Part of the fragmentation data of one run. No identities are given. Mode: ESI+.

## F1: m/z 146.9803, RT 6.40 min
64.9273(22)  105.9540(7)  122.0194(5)  123.9643(100)  124.0149(49)
142.0253(11)  146.9803(16)

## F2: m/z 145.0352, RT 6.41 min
62.9292(27)  97.0077(8)  103.9556(8)  121.9660(100)  122.0191(88)
140.0296(6)  145.0355(19)

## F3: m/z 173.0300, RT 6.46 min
90.9033(8)  99.0033(19)  122.0191(73)  131.9297(4)  132.0034(17)
145.0354(11)  149.9404(17)  150.0142(100)  173.0301(24)

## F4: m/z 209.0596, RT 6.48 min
84.9597(11)  145.0170(15)  163.0277(100)  181.0382(38)  186.0435(22)
204.0546(6)

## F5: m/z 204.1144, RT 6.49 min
69.0699(18)  113.9636(9)  118.0647(5)  131.9741(6)  149.0231(9)
158.0818(5)  163.0276(17)  172.9347(20)  176.0917(8)  181.0388(6)
185.9661(9)  186.0763(6)  189.1146(10)  190.9449(100)

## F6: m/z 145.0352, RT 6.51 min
62.9292(22)  97.0077(7)  103.9556(5)  121.9660(100)  122.0191(75)
140.0297(4)  145.0355(15)

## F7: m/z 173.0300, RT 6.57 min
90.9033(10)  99.0033(19)  122.0191(72)  131.9296(5)  132.0034(18)
145.0353(10)  149.9404(19)  150.0142(100)  173.0301(20)

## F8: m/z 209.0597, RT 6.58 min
84.9597(22)  102.9705(5)  103.0753(4)  125.9860(5)  143.9967(5)
145.0173(14)  150.0659(7)  153.1390(4)  163.0277(100)  181.0381(39)
181.1339(4)  186.0435(27)  204.0545(7)

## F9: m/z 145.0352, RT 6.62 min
62.9292(26)  97.0076(6)  103.9555(6)  121.9661(100)  122.0192(70)
140.0296(6)  145.0352(16)

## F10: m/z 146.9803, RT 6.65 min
64.9274(29)  97.0074(5)  105.9538(9)  123.9643(100)  124.0149(44)
142.0255(9)  146.9805(25)

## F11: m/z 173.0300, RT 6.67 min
90.9032(10)  99.0033(18)  122.0191(68)  131.9296(6)  132.0034(18)
145.0351(11)  149.9404(19)  150.0142(100)  173.0300(20)

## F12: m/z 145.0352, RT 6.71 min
62.9292(26)  97.0078(6)  103.9556(5)  121.9660(100)  122.0191(54)
145.0354(12)

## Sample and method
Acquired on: Q Exactive Plus
Run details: run type: blank; method: Q Exactive Plus, positive ESI
Dataset: 18 Bacterial Strains 03092020
Repository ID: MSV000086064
